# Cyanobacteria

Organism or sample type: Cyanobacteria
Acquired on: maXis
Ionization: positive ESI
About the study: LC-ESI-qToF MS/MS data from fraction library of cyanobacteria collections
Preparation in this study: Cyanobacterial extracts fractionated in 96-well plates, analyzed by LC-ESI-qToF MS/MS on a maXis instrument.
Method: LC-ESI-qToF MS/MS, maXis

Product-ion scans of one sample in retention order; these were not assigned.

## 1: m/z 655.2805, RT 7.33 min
strong (>30%): 653.4219 655.2761
medium (5-30%): 481.2624 563.2567 591.2546 582.2504 501.2224 540.2156 457.2449 653.3472 536.2584 249.1766 581.2929 304.1944 356.2390 481.0351 551.2348 605.2742

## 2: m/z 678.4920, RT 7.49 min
strong (>30%): 568.7697 515.2938 648.3865 278.1752 312.7025 613.4745 310.2401 356.1941 616.7571 675.5977 226.8714 176.0895 611.0958 618.1716 522.8028 656.7350 274.0972 347.1729

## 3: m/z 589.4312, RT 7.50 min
strong (>30%): 589.4272
medium (5-30%): 263.1358 179.1078 542.9019 480.8735
weak (<5%): 563.8340 246.1914 493.2028 214.9828 322.8572 350.1905 587.0269 586.4790 261.0685 561.2613 586.9690 158.9613 304.8022

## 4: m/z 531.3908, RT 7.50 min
strong (>30%): 531.3857
medium (5-30%): 517.3874 529.4036 458.8123 165.1048 311.0187 147.8116 140.0801 271.2247 482.6603 171.1174 409.1762 529.3417 175.0529 242.2506 465.1994 528.3509 284.1924

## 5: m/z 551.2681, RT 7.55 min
strong (>30%): 551.2635
medium (5-30%): 533.2609 461.2258 505.2489 453.9518 388.1984 504.2160 549.4410 506.5337 411.7564 510.2450 521.2920 418.7038 463.2128 497.8187
weak (<5%): 452.2572 333.7428 434.7543

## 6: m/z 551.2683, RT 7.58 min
strong (>30%): 551.2644
medium (5-30%): 522.2291 548.3317 490.5674 519.9892 270.9166 534.2618 505.2585 533.2654 309.1576
weak (<5%): 184.1288 479.2799 527.0021 529.0098 225.0820 379.1155 120.9717 223.9726

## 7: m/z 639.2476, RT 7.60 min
strong (>30%): 639.2442
medium (5-30%): 538.2235 637.2242 637.4940 539.2239 493.1831 568.1953 404.8919 552.1979 358.2366 567.7921 634.5392 272.2747 424.8972 503.2059 192.1189 540.2139 554.7921

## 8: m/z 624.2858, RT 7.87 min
strong (>30%): 624.2800 606.2707 607.2699
medium (5-30%): 547.2668 546.2597 622.2614 537.2743 226.9483 608.2680 548.2646 519.2670 495.2553 547.2209 447.2302 502.2369 503.2188 591.5604 560.2897

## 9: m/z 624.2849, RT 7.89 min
strong (>30%): 624.2797 606.2693 607.2712
medium (5-30%): 501.2203 622.2693 465.2364 530.2433 494.2864 536.2683 547.2565 288.9160 503.3162 520.2733 503.2408 168.0900 621.4268 483.2180 608.2731

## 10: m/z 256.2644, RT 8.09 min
strong (>30%): 256.2639
weak (<5%): 102.0922 227.0752 231.0605 211.9875 214.9157 63.8838 239.1474 111.1178 203.1362 211.2001 232.9309 246.1009 129.9978 113.9618 123.1156 253.0845 232.7517

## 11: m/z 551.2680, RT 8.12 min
strong (>30%): 551.2642
medium (5-30%): 533.2520 461.2840 534.2697 477.2679 548.3226 461.2318 523.2734 270.2880 463.2066 449.2139 450.2508 155.1055 119.0856 524.2736 408.2266 489.1930 465.5128

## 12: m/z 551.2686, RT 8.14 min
strong (>30%): 551.2651
medium (5-30%): 533.2551 463.2101 534.2552 422.2450
weak (<5%): 251.1566 462.2393 435.2516 523.2689 478.2536 522.2610 478.2378 494.2632 495.2836 460.2299 461.2401 464.2221 477.2549

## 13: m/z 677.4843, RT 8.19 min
strong (>30%): 677.4813
medium (5-30%): 675.2300 504.3820 518.4745 541.3680 662.9771 673.9636 240.1888 647.1704 158.9588 241.1120 571.3401 609.4434 453.2149 471.1208 675.4603 271.1263 311.2504

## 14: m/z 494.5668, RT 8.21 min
strong (>30%): 494.5644
medium (5-30%): 288.9227 226.9509 147.0938 318.2667 362.9284 430.3589 288.9567 290.1353 461.4126 377.1883 437.8023 333.1728 467.7359 154.1255 283.1715 286.1183 423.7617

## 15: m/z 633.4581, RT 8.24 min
strong (>30%): 633.4539
medium (5-30%): 450.8073 515.2982 149.0969 313.2728 631.3845 549.2413 574.4559 630.2149 630.7746 618.2556 226.9526 631.4327 272.1794 291.2109 499.2371 527.1760
weak (<5%): 492.2973

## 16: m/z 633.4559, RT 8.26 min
strong (>30%): 633.4550
medium (5-30%): 620.2845 605.2893 226.9531 587.7899 573.2503 108.8532 467.8353 505.1877 547.4523 492.2404 530.2537 550.8898 601.2566 410.8655 578.2839 587.3364 367.9533

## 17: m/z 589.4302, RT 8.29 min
strong (>30%): 589.4293
medium (5-30%): 233.1833 442.3033 313.2025 480.7561 513.7499 533.2533 159.0820 448.6675 521.3340 536.4155 144.0824 495.2607 523.2809 527.9946
weak (<5%): 153.1290 587.2733 313.0229

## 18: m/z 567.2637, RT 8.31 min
strong (>30%): 567.2594
medium (5-30%): 523.2779 509.2135 538.2578 226.9494 549.2553 430.9154 539.2681 550.2527 477.2714 523.2307
weak (<5%): 353.2664 329.3053 450.2397 476.2325 565.2703 158.9654 334.2491

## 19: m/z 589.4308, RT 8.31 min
strong (>30%): 589.4265
medium (5-30%): 183.1284 289.1563 409.2691 547.2576 439.7076 526.7649 416.2605 239.1044 365.1142 564.2314 571.3881 489.3651 547.4052 259.1972 537.3376 587.3732 562.2475

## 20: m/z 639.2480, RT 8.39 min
strong (>30%): 639.2467 552.2355
medium (5-30%): 553.2444 536.2399 503.2034 537.2485 620.2694 579.2219 197.9337 565.2087 216.9281 303.3103 386.2099 577.2411 586.8204 517.2269 367.2589 432.2277

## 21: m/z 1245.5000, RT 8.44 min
strong (>30%): 623.2505 624.2525
medium (5-30%): 625.2596
weak (<5%): 536.2385

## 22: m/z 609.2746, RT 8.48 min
strong (>30%): 607.2524 609.2658
medium (5-30%): 547.2354 531.2338 277.2130 549.2365 548.2432 503.2590 477.2555 476.2139 488.2190 489.2463 521.2256 445.0486 384.0959 417.1985 503.2258 560.2337

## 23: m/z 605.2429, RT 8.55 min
strong (>30%): 605.2398 603.2242
medium (5-30%): 603.4076 529.2198 500.2185 501.2249 527.2130 513.1946 484.1947 498.2149 521.2517 559.2396 502.2346 550.2162 536.7515 569.4482 517.2278 262.2210

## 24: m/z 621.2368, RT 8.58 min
strong (>30%): 621.2315
medium (5-30%): 619.2183 474.2391 488.2122 532.2245 472.2428 500.2157 472.2135 477.2145 536.2427 475.2467 491.2390 538.2510 547.2189
weak (<5%): 534.2255 565.2293 564.2284 470.1495

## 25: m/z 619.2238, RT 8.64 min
strong (>30%): 605.2745 550.2542 531.2340 515.2471 559.2396 491.2019 513.2161 472.2297 532.2233 158.9642 615.3831 521.2614 551.2641 477.3327 420.8991 248.0598 545.3543 446.2534

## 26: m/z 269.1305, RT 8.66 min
strong (>30%): 251.1176 269.1282 260.1229
medium (5-30%): 239.1165 202.0948 229.0860 200.0840 247.1354 223.0977 221.1569 233.1010 123.1155 252.1164 176.8905 215.0911 224.0947 217.1272 248.1345

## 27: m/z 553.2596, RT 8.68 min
strong (>30%): 553.2523
medium (5-30%): 551.2722 551.2338 519.6710 349.1405 509.4136 451.4533 514.8501 528.8353 551.5985 177.1154 304.1315 432.1479 533.5095 349.3525 135.0518 360.2127 514.4076

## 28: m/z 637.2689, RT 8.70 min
strong (>30%): 637.2658
medium (5-30%): 536.2407 491.2064 492.2109 537.2436
weak (<5%): 477.2277 563.2263 564.2264 492.2487 501.2254 502.2321 478.2269 538.2465 430.9215 519.2380 362.9210 504.2061 521.2184

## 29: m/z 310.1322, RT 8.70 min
strong (>30%): 251.1164 273.1134
medium (5-30%): 310.1288 259.1135 214.1002 289.1243 243.0378 243.1060 267.1328 251.0586 223.0990 235.0832 234.0894 252.1113 264.1178 282.1123 222.0731 227.0899

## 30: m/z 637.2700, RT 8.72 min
strong (>30%): 637.2669
medium (5-30%): 536.2427 491.2081 537.2445 492.2086
weak (<5%): 477.2267 563.2287 564.2346 501.2309 502.2323 478.2322 538.2443 519.2368 503.2101 493.2506 521.2151 493.2089 524.2407

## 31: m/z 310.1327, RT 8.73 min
strong (>30%): 251.1175
medium (5-30%): 273.1144 259.1107 244.1179 229.0905 252.1138 303.1348 242.1099 237.0974 221.1065 236.0949 220.0993 245.0937 236.0490 310.1366
weak (<5%): 250.1127 237.1225 225.7667

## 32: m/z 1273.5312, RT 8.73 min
strong (>30%): 637.2645 638.2656
medium (5-30%): 639.2681 536.2481 537.2421
weak (<5%): 565.2692 942.8485 563.2329 564.2445 1188.6493 609.2624 491.2120 1273.5155

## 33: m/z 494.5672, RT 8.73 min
strong (>30%): 494.5644
medium (5-30%): 242.2912 226.9482 491.8033 492.5339 273.1163 446.4319 288.9062 322.1526 399.2531 424.9059 243.0943 158.0144 139.1467 354.9034 432.7781 252.0536 391.2996

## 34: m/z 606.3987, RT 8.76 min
strong (>30%): 591.2558 606.3999 531.2360 559.2283 604.4368 532.2496 603.4062 521.2595 485.2335 508.5986 551.2598 603.9302 604.4033 592.2595
medium (5-30%): 603.4459 289.2654 351.1606 549.2460

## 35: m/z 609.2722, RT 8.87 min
strong (>30%): 609.2721
medium (5-30%): 550.2513 531.2372 503.2658 475.2008 476.2316 477.2203 487.2089 549.2467 559.2308 606.3797 447.2605 474.2411 591.3124 516.2657 204.9616 489.2137 595.2392

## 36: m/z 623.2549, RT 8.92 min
strong (>30%): 623.2507
medium (5-30%): 536.2403 519.2416 559.2311 621.2704 491.2079 504.2377 493.2168 503.2502 605.2460 502.2208
weak (<5%): 501.2240 336.9219 538.2595 551.2579 563.2202 521.2486 537.2467

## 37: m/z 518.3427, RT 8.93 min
strong (>30%): 516.3958 518.3411 515.3800 516.4559 221.0545
medium (5-30%): 485.2881 468.7570 187.0820 515.8629 499.5045 173.1047 243.9422 441.3789 500.3901 501.3299 503.3820

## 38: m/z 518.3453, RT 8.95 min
strong (>30%): 518.3456 515.3900 516.3889
medium (5-30%): 366.2676 142.9832 175.0610 210.1169 276.1606 507.3410 378.2832 410.1838 515.8633 470.8664 515.4431 469.3517 481.3455 226.9562 171.0603

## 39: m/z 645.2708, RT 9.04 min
strong (>30%): 645.2695
medium (5-30%): 537.2219 582.2176 538.2256 601.2835 581.2104 627.2521 555.2376 539.2479 516.2979 469.2345 534.2582 536.1993 573.2315 517.8956 628.2773 418.8029 602.2790

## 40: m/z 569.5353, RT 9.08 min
strong (>30%): 569.5292
medium (5-30%): 550.5560 551.5146 552.5311 99.0628 313.2802 301.2010 551.5556 442.3742 500.1626 388.6815 331.2538 225.2076 323.7512 441.3576 185.1187 266.2914 141.0831

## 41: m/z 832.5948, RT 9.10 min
strong (>30%): 832.5895 643.4170
medium (5-30%): 745.5150 644.4206 503.2987 627.4210 319.2135 645.4205 516.3829 553.2632 755.5233 730.4855 532.3386 602.3904 672.4264 821.3428 353.1915 403.2781

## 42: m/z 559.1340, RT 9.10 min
strong (>30%): 301.2096
medium (5-30%): 559.1297 302.2136 252.1038 491.3217 301.2820 291.1225 426.2973 343.2307 207.0354 287.1055 557.3921 387.1487 151.1624 426.1453 448.1741 398.2750 408.3072

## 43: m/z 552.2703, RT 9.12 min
strong (>30%): 552.2650 463.2097 522.2245 550.2329
medium (5-30%): 435.2486 135.0842 422.2299 405.2438 127.0373 331.2286 508.2766 304.1836 481.2396 487.1828 317.1133 431.5027 435.1860 465.2134

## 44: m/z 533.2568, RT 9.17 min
strong (>30%): 533.2527
medium (5-30%): 474.2372 462.2683 531.3743 475.2452 461.2743 505.2536 506.2606 520.2263 446.2453 518.2716
weak (<5%): 313.1993 398.9035 460.2639 416.1920 460.2210 448.2221 491.2498

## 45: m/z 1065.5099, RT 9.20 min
strong (>30%): 533.2554 535.2704 534.2575
medium (5-30%): 536.2725
weak (<5%): 537.2739

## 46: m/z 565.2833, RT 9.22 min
strong (>30%): 565.2803
medium (5-30%): 533.2473 461.2298 362.9165 449.2317 537.2908 534.2531 522.2745 226.9484 294.9382 430.9104 447.2080 550.5600 563.3716 121.8907 460.2273 448.2370 562.8607

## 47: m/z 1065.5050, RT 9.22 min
strong (>30%): 535.2693 533.2543 536.2736
medium (5-30%): 534.2578
weak (<5%): 537.2740

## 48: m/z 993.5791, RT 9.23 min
strong (>30%): 993.5742 947.5291
medium (5-30%): 948.5339 865.4981 866.4919 659.3550 731.3851 975.5569 557.2321 840.4871 878.5032 347.1688 827.4685 477.1561 318.0889 346.0942 365.0872 403.1313

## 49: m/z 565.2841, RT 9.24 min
strong (>30%): 565.2802
medium (5-30%): 461.2325 533.2523 466.5358 550.5561 489.2680 447.2166 362.9209 449.2281 537.2904 477.2229 460.2254 462.2238 534.2372 547.2563 225.0613 256.2768 430.9236

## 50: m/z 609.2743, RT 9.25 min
strong (>30%): 607.2910 609.2697 550.2552 551.2584 533.2623
medium (5-30%): 477.2285 535.2633 478.2343 538.2632 463.2099 182.0311 535.2249 536.2336 552.2657 378.8757 464.2177 301.0646 531.2534

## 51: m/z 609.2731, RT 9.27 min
strong (>30%): 609.2696 550.2580 607.2883 551.2599
medium (5-30%): 533.2505 535.2670 478.2341 435.2167 521.2256 461.2488 447.2183 464.2171 536.2343 479.2489 552.2588 606.1168 458.2329 292.8980

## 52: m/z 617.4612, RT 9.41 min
strong (>30%): 617.4543
medium (5-30%): 614.5461 268.1035 600.4784 226.9646 563.3382 612.3411 539.3094 522.6011 584.5222 385.1854 295.2428 308.3080 381.3011 283.8906 403.2076 492.4254 614.3760

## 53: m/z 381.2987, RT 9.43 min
strong (>30%): 381.2979
medium (5-30%): 364.2820 317.7345 338.7655 364.7836
weak (<5%): 313.1286 340.1994 365.2399 358.2029 379.3524 111.0759 174.9349 175.9496 180.9881 249.2616 357.1941 95.0837 127.1116

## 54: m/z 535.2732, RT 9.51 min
strong (>30%): 535.2703
medium (5-30%): 533.2520 507.2756
weak (<5%): 447.2172 463.2880 433.2469 434.2516 435.2526 462.2383 448.2240 506.2324 461.2228 284.2981 433.1950 532.3943 226.9495 416.2447 445.2049

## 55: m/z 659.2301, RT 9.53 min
strong (>30%): 659.2251
medium (5-30%): 655.5445 555.2153 656.5381 600.2068 520.2453 656.4954 558.2106 617.2321 519.2354 364.9434 573.2206 421.2296 283.1435 612.7406 98.0960 615.8237 363.2495

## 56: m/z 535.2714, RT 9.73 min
strong (>30%): 535.2684
medium (5-30%): 533.2506 435.2588 507.2655 487.2059 506.2259 508.2690 447.2147 435.1040 270.2752 421.2296 468.7957 467.2972 358.3311 489.2597 518.3890 159.9719 163.0807

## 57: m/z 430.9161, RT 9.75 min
strong (>30%): 226.9529
medium (5-30%): 158.9655 227.9613 429.3121 404.2281 164.9850 387.2356 412.4326 213.0179 299.7473 387.3374 294.9390 156.9979 228.9480 320.8622 250.1111 412.7184 90.9816

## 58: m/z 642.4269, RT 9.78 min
strong (>30%): 642.4202
medium (5-30%): 640.4060 200.9525 498.2687 471.1161 566.3994 639.3975 368.1023 557.1956 273.1362 579.2561 613.3667 334.3112 370.8914 599.0869 633.4075 598.4197 605.7844

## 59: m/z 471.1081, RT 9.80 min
strong (>30%): 471.1056
medium (5-30%): 172.1145 468.5364
weak (<5%): 116.0521 173.1197 395.1590 286.0341 268.0246 467.5303 200.9567 287.0381 101.8793 128.1415 377.3754 241.0536 469.5484 178.0521 129.1506

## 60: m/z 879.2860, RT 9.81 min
strong (>30%): 471.1045 473.1023
medium (5-30%): 472.1042 474.0983 172.1160 475.1001 116.0527 522.5940
weak (<5%): 286.0316 128.1429 810.7785 476.1394 876.6657 523.6072 341.3201 396.1691 264.9336 288.0489

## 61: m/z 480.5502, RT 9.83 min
strong (>30%): 480.5474
weak (<5%): 438.2437 477.3047 439.1692 477.9451 478.3041 441.1986 454.9666 370.2104 242.2816 465.8222 411.2604 284.2898 432.0492 219.9754 257.2685 381.2967 417.3005

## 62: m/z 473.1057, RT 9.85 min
strong (>30%): 471.1040 473.1025
medium (5-30%): 172.1151 286.0350 116.0537 173.1209 412.0037 471.3315
weak (<5%): 470.1885 288.0289 448.2460 395.1626 344.7962 99.8563 121.0134 128.1418 117.0519 460.5410

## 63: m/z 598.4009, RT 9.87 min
strong (>30%): 598.3983
medium (5-30%): 596.4278
weak (<5%): 595.4615 595.9199 226.9489 432.8367 336.2578 188.1045 254.1437 595.5345 314.2889 461.2725 587.9030 590.9506 210.1167 311.2512 283.0635 275.3250

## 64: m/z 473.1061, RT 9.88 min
strong (>30%): 471.1035 473.1026 172.1149
medium (5-30%): 116.0519 471.3282 173.1170 424.7793 431.6946 305.8115 336.9333 203.1140 385.1784 431.1778 235.1298 310.2338 268.0226 200.9555 337.8436

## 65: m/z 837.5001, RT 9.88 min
strong (>30%): 837.4966
medium (5-30%): 661.4630 226.9542 566.8840 137.1374 522.5914 702.8534 834.5363 349.1954 634.8762 155.1034 158.9654 420.2871 630.4462 175.1719 350.1964 534.3901 569.4498

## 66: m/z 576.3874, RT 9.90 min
strong (>30%): 576.3847
medium (5-30%): 573.3964 226.9561 574.3931 534.2422 275.1265 221.1404 440.2466
weak (<5%): 243.1595 177.1212 252.0694 574.8711 133.0855 306.8988 393.3220 421.9980 442.8726 301.1823

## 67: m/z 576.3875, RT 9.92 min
strong (>30%): 576.3840
medium (5-30%): 574.4081 573.9113 306.8940 573.3926
weak (<5%): 565.8846 366.2747 525.5089 459.3793 540.8353 369.8908 226.9457 568.3040 510.2409 566.4172 571.7253 573.4339 419.2908

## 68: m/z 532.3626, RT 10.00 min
strong (>30%): 532.3580
medium (5-30%): 521.3598 530.5277 529.3599 530.3915 155.0958 243.1563 521.8433
weak (<5%): 529.4639 177.1052 490.3081 521.4160 336.2609 440.2882 261.7092 432.1573 226.9532 499.3087

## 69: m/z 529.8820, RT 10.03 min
strong (>30%): 521.8661 527.4828 329.2467 375.1466 521.3434 395.2189 462.7650 226.9510 262.1795 306.8841 517.2523 392.3712 177.1159 496.3024 216.9164 525.2863 366.9385 358.2672

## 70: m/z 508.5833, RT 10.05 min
strong (>30%): 508.5811
weak (<5%): 329.2452 226.9473 284.2999 497.2780 232.1328 335.0610 210.1176 455.2597 287.8784 505.8988 184.8887 273.1158 451.1497 330.8446 350.3769 135.1122 270.3078

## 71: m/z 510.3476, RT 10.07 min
strong (>30%): 508.5804 510.3446
medium (5-30%): 226.9502 473.1031
weak (<5%): 373.7138 318.8140 506.9740 172.1138 166.0885 249.1454 270.3210 243.1501 445.8013 508.1578 499.8380 263.1084 316.7951 365.8145

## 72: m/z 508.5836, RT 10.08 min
strong (>30%): 508.5805
medium (5-30%): 506.5663 270.2785 199.1226 506.8979 396.2403 506.5260
weak (<5%): 306.9084 393.7878 245.2308 506.4051 368.7096 256.2982 398.9906 421.1683 500.1852 421.8303 301.1821

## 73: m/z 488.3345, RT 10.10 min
strong (>30%): 488.3311
medium (5-30%): 264.9359 477.3371 351.1902 403.2083 257.1126 208.9475 486.3488 377.2199 306.1909 221.1405 226.9467 400.0015 447.2612 485.3628

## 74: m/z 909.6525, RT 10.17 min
strong (>30%): 909.6498
medium (5-30%): 226.9507 158.9650 271.1301 498.8972 522.8171 301.1824 331.2072 452.3264 593.8131 300.7922 573.5746 623.7521 770.8519 149.0558 559.5049 623.2153 749.3826
